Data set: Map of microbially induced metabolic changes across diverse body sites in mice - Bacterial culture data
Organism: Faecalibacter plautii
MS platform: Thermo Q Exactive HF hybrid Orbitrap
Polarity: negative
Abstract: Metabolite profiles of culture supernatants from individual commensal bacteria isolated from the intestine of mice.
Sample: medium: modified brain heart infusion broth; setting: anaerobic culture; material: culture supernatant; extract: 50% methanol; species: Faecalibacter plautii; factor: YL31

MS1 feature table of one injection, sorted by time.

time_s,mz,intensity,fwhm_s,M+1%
196,144.955,1.3e4,18,-
196,170.938,1.0e4,12,-
197,83.025,6.1e4,19,-
197,244.847,5.8e4,8,-
197,218.102,5.6e4,20,-
197,333.081,5.4e4,10,18
197,312.835,5.0e4,16,25
197,241.118,4.8e4,14,-
197,236.816,4.6e4,7,-
197,256.936,4.6e4,22,-
197,377.107,4.0e4,11,17
197,89.017,3.4e4,6,-
197,351.787,1.8e4,12,-
197,411.879,1.6e4,20,-
197,299.729,1.5e4,5,-
197,74.962,1.0e4,13,-
197,263.771,1.0e4,13,-
197,255.134,1.0e4,12,-
198,89.042,2.3e4,5,-
198,145.926,2.2e4,10,-
198,182.988,2.0e4,5,-
198,115.897,1.6e4,28,-
198,372.092,1.5e4,13,-
198,144.890,1.2e4,18,-
198,272.910,1.1e4,6,-
198,100.914,4.0e4,4,-
198,89.030,3.1e4,7,-
198,343.892,2.0e4,10,-
198,145.959,1.1e4,10,-
199,337.100,2.6e4,11,-
199,310.103,2.5e4,10,-
199,89.019,2.4e4,16,-
199,309.108,2.4e4,9,-
199,261.063,2.0e4,10,-
199,246.846,1.3e4,25,-
199,323.052,1.3e4,6,-
199,332.085,1.0e4,9,-
199,89.042,2.9e4,3,-
199,230.102,2.6e4,8,-
199,353.134,2.3e4,14,18
199,293.074,1.6e4,12,-
199,115.022,1.3e4,7,-
199,451.181,1.2e4,8,-
199,226.032,1.2e4,5,-
200,90.029,1.9e4,19,-
200,229.118,1.3e4,14,-
201,89.028,2.9e4,12,-
201,198.807,1.6e4,25,-
201,263.102,1.6e4,14,-
201,204.050,4.0e4,7,-
201,250.107,3.3e4,8,15
201,89.019,3.1e4,3,-
201,100.952,2.9e4,8,-
201,89.031,2.7e4,8,-
201,89.006,2.6e4,8,-
201,194.905,2.6e4,28,-
201,279.058,1.8e4,8,-
201,136.862,1.3e4,6,-
201,491.249,1.1e4,10,-
202,318.069,1.5e4,9,-
202,219.076,1.2e4,8,-
202,437.166,1.1e4,7,-
203,89.042,2.7e4,5,-
203,243.043,1.4e4,7,-
203,325.139,1.4e4,12,-
203,296.087,1.2e4,5,-
203,323.084,2.6e4,10,-
203,206.048,1.7e4,10,-
204,100.914,3.2e4,10,-
204,89.006,2.2e4,5,-
205,89.017,2.0e4,5,-
206,100.915,2.9e4,5,-
206,89.017,2.1e4,3,-
206,167.055,1.7e4,14,-
206,181.071,1.1e4,9,-
207,325.100,1.6e4,8,-
207,298.103,1.1e4,8,-
207,227.959,1.0e4,9,-
207,109.999,3.0e4,5,-
207,121.981,2.9e4,6,-
207,89.018,1.9e4,5,-
207,231.966,1.4e4,26,-
208,243.097,6.3e4,7,13
208,107.956,2.5e4,5,-
208,250.071,1.7e4,10,-
208,308.097,1.2e4,18,-
209,212.055,3.4e4,7,-
209,157.025,2.9e4,7,-
209,89.019,2.0e4,7,-
209,187.021,1.8e4,27,-
209,380.712,1.4e4,9,-
209,244.849,1.1e4,24,-
209,329.134,4.8e4,11,16
209,195.811,4.1e4,22,-
209,89.006,2.3e4,4,-
209,226.801,1.8e4,10,-
210,226.829,5.8e4,10,-
210,224.802,5.0e4,9,-
210,89.030,2.2e4,6,-
210,89.006,2.2e4,7,-
210,158.045,1.9e4,6,-
210,249.807,1.7e4,9,-
210,289.742,1.7e4,10,-
210,330.166,1.5e4,11,-
210,226.799,1.3e4,9,-
210,115.944,1.1e4,11,-
210,170.045,1.1e4,11,-
211,89.040,1.0e5,3,-
211,247.808,3.7e4,11,-
211,287.745,1.5e4,9,-
211,136.862,1.0e4,7,-
211,266.063,4.2e4,7,-
211,313.113,3.7e4,22,16
211,89.018,2.2e4,5,-
211,89.017,1.8e4,5,-
211,216.087,1.4e4,8,-
211,344.006,1.1e4,7,-
211,351.079,1.1e4,10,-
211,182.118,1.0e4,9,-
212,89.031,2.5e4,10,-
212,144.045,1.4e4,11,-
212,297.938,1.2e4,18,-
213,160.061,4.7e4,7,-
213,89.030,2.1e4,13,-
213,215.885,2.0e4,25,-
213,148.979,1.3e4,26,-
213,89.040,1.0e5,3,-
213,240.134,5.5e4,10,11
213,98.949,5.0e4,5,-
213,59.996,3.2e4,4,-
213,89.042,2.2e4,6,-
213,274.118,1.2e4,11,-
213,276.111,1.2e4,12,-
214,96.960,8.8e4,5,-
214,94.004,6.8e4,11,-
214,89.006,1.8e4,10,-
214,243.080,1.8e4,9,-
214,196.810,1.2e4,24,-
214,115.897,1.1e4,28,-
214,100.946,1.1e4,7,-
215,124.954,4.8e4,7,-
215,213.888,2.7e4,25,-
215,146.927,1.6e4,26,-
215,346.103,1.5e4,7,-
215,59.013,1.3e4,28,-
216,129.019,5.2e4,6,-
216,186.045,1.0e4,8,-
217,139.944,8.2e4,13,-
217,144.959,5.9e4,10,-
217,100.926,5.8e4,14,-
217,100.914,3.0e4,3,-
217,100.952,2.9e4,6,-
217,97.931,2.4e4,17,-
217,89.019,2.1e4,11,-
217,397.092,1.6e4,8,-
217,101.924,1.4e4,17,-
217,227.936,1.1e4,29,-
217,184.934,6.7e4,10,10
217,132.900,5.1e4,8,-
217,173.962,4.2e4,17,-
217,220.064,2.5e4,5,-
217,413.120,1.7e4,5,-
217,362.134,1.4e4,8,-
217,156.951,1.3e4,18,-
218,229.951,9.1e4,42,-
218,232.931,6.4e4,69,-
218,187.041,4.2e4,8,-
218,181.939,3.2e4,8,-
218,100.914,3.1e4,8,-
218,270.090,2.8e4,37,-
218,90.028,1.6e4,12,-
218,230.951,1.2e4,13,-
218,109.933,1.1e4,12,-
218,171.946,1.0e5,25,-
218,150.991,5.6e4,2,-
218,102.019,5.6e4,18,-
218,199.977,3.6e4,10,-
218,174.076,2.7e4,8,-
218,272.103,2.3e4,12,-
218,173.045,2.1e4,6,-
218,318.108,1.8e4,12,-
219,151.060,7.2e4,3,-
219,174.040,3.4e4,8,-
219,100.952,3.3e4,19,-
219,258.108,2.5e4,8,-
219,89.030,2.4e4,4,-
219,263.123,2.2e4,8,-
219,145.931,2.1e4,22,-
219,89.017,1.9e4,6,-
219,201.076,1.9e4,7,-
219,89.042,1.7e4,8,-
219,221.053,1.7e4,10,-
219,286.927,1.4e4,14,-
219,257.818,1.3e4,22,-
219,144.955,1.1e4,11,-
219,199.124,1.1e4,9,-
219,115.943,1.1e4,30,-
219,412.052,1.0e4,64,-
220,107.025,4.5e4,6,-
220,311.085,3.4e4,10,-
220,347.107,1.4e4,7,-
220,151.010,1.3e4,4,-
220,89.009,1.0e5,8,-
220,150.991,8.5e4,7,6
220,144.959,3.3e4,4,-
220,379.134,2.7e4,8,-
220,155.082,2.2e4,8,-
220,325.125,1.9e4,8,-
220,289.103,1.7e4,9,-
220,343.022,1.3e4,5,-
220,151.065,1.3e4,3,-
220,257.030,1.2e4,10,-
220,422.116,1.1e4,8,-
220,373.171,1.0e4,6,-
221,94.004,8.2e4,7,-
221,351.104,3.7e4,6,-
221,267.059,3.6e4,8,-
221,396.000,3.6e4,12,-
221,373.086,3.1e4,7,-
221,399.150,2.0e4,7,-
221,306.069,1.9e4,9,-
221,339.039,1.7e4,5,-
221,341.014,1.6e4,9,-
221,200.069,1.6e4,8,-
221,298.996,1.4e4,10,-
221,284.087,1.3e4,10,-
221,83.930,1.2e4,12,-
222,303.058,7.8e4,9,13
222,138.055,1.9e4,6,-
222,188.981,1.6e4,12,-
222,364.979,1.5e4,11,-
222,182.045,1.1e4,7,-
222,388.125,1.8e4,6,-
223,158.900,1.0e5,4,-
223,236.092,9.6e4,6,12
223,325.040,8.3e4,9,12
223,108.020,7.3e4,11,-
223,219.012,6.6e4,11,-
223,337.958,4.2e4,11,15
223,340.981,2.9e4,14,-
223,279.012,1.7e4,13,-
223,436.131,1.5e4,12,-
223,210.981,1.2e4,10,-
223,187.002,1.1e4,11,-
223,150.530,1.0e4,7,-
223,196.072,1.0e4,8,-
224,173.007,9.6e4,12,5
224,296.955,6.4e4,10,-
224,258.023,5.4e4,9,-
224,155.034,5.0e4,6,-
224,208.984,4.1e4,12,-
224,306.093,3.6e4,24,-
224,318.937,2.2e4,11,-
224,251.950,2.0e4,12,-
224,89.019,1.7e4,14,-
224,245.092,1.4e4,7,-
224,248.956,1.1e4,13,-
224,294.976,1.1e4,11,-
224,222.810,3.3e4,4,-
224,89.031,1.8e4,6,-
225,241.057,6.1e4,14,-
225,89.017,1.9e4,3,-
225,119.036,1.8e4,4,-
225,151.010,1.5e4,6,-
225,248.923,1.5e4,14,-
225,314.055,1.3e4,6,-
225,398.101,1.1e4,6,-
226,89.040,9.6e4,9,-
226,89.008,5.2e4,2,-
226,159.899,3.0e4,24,-
226,231.043,1.4e4,10,-
226,367.149,1.3e4,6,-
226,116.035,7.8e4,10,-
226,227.959,1.5e4,19,-
227,143.034,7.6e4,11,-
227,317.124,1.0e4,9,-
228,89.009,8.0e4,4,-
228,113.024,4.1e4,12,-
228,231.076,2.3e4,9,-
229,215.103,4.1e4,8,-
229,266.826,1.9e4,3,-
229,89.006,1.5e4,7,-
229,89.040,7.6e4,3,-
229,157.013,1.6e4,7,-
229,285.054,1.5e4,5,-
229,90.028,1.2e4,29,-
230,617.226,2.0e4,14,-
230,308.097,1.7e4,12,-
230,300.039,1.5e4,7,-
230,100.915,1.4e4,6,-
230,259.058,1.4e4,15,-
231,93.045,1.0e5,8,-
231,93.009,8.6e4,11,-
231,272.871,2.0e4,7,-
231,89.019,1.9e4,4,-
231,309.173,1.9e4,5,-
231,269.853,1.8e4,11,-
231,70.030,1.2e4,7,-
231,274.868,1.2e4,7,-
231,89.040,8.9e4,4,-
231,223.081,4.7e4,36,-
231,230.066,2.9e4,6,-
231,226.829,2.8e4,21,-
231,267.856,2.6e4,11,-
231,176.874,2.0e4,17,-
231,89.042,1.4e4,10,-
231,147.029,1.3e4,7,-
232,222.810,5.6e4,8,-
232,227.959,1.8e4,12,-
232,353.199,1.2e4,3,-
232,310.844,1.0e4,6,-
233,116.920,1.1e5,4,-
233,159.077,9.2e4,5,-
233,270.941,3.0e4,40,-
233,299.033,2.2e4,5,-
233,224.936,1.4e4,10,-
234,283.102,4.3e4,10,11
234,229.047,2.4e4,6,-
234,249.062,2.0e4,7,-
234,224.807,1.1e4,10,-
234,89.009,7.7e4,6,-
234,222.810,6.7e4,6,-
234,290.862,2.9e4,11,-
234,325.118,2.6e4,7,-
234,156.066,2.4e4,9,-
234,300.119,2.1e4,11,-
234,193.071,1.4e4,7,-
234,325.102,1.1e4,5,-
235,293.178,3.5e4,4,14
235,216.821,1.4e4,17,-
235,229.118,1.2e4,14,-
235,245.815,1.1e4,13,-
236,206.854,6.3e4,4,-
236,155.906,5.2e4,24,-
236,262.833,3.5e4,3,-
236,169.989,2.6e4,10,-
236,239.827,2.3e4,6,-
236,185.844,2.3e4,7,-
236,285.839,1.9e4,3,-
236,313.868,1.7e4,5,-
236,179.879,1.6e4,6,-
236,97.968,1.4e4,5,-
236,89.017,1.4e4,9,-
236,246.064,1.2e4,9,-
236,289.830,7.5e4,3,-
236,256.093,4.6e4,9,-
236,159.896,4.6e4,24,-
236,183.847,4.5e4,6,-
236,229.860,3.9e4,3,-
236,245.817,3.6e4,5,-
236,249.807,3.1e4,9,-
236,201.926,2.8e4,5,-
236,236.894,2.6e4,15,-
236,297.065,2.4e4,8,-
236,259.900,2.2e4,4,-
236,268.821,2.0e4,4,-
236,203.905,1.8e4,5,-
236,208.851,1.7e4,4,-
236,343.081,1.7e4,5,-
236,121.913,1.7e4,7,-
236,274.857,1.7e4,4,-
236,89.031,1.5e4,5,-
236,93.009,1.4e4,6,-
236,286.092,1.3e4,8,-
236,183.885,1.2e4,3,-
236,150.991,1.2e4,3,-
236,251.851,1.1e4,8,-
236,201.876,1.1e4,5,-
236,244.908,1.1e4,4,-
237,89.040,7.5e4,5,-
237,182.873,3.7e4,10,-
237,196.097,2.6e4,7,-
237,260.020,2.2e4,8,-
237,214.934,1.9e4,10,-
237,304.046,1.7e4,6,-
237,344.065,1.3e4,6,-
238,114.056,7.3e4,7,-
238,146.982,4.9e4,38,-
238,316.897,2.6e4,7,-
238,291.957,2.4e4,8,-
238,143.046,2.2e4,9,-
238,158.045,1.7e4,7,-
238,89.020,1.4e4,7,-
238,265.147,7.5e4,4,11
238,113.035,5.8e4,8,-
238,187.072,5.7e4,10,8
238,276.053,4.3e4,5,-
238,216.087,4.0e4,6,-
238,184.072,3.8e4,8,-
238,264.086,1.3e4,6,-
238,453.270,1.1e4,10,-
238,128.071,1.0e4,6,-
239,89.040,6.9e4,3,-
239,89.008,6.3e4,3,-
239,238.032,2.3e4,6,-
239,89.018,1.6e4,12,-
239,277.103,1.3e4,10,-
240,249.807,5.4e4,6,-
240,157.871,3.9e4,9,-
240,178.920,2.5e4,54,-
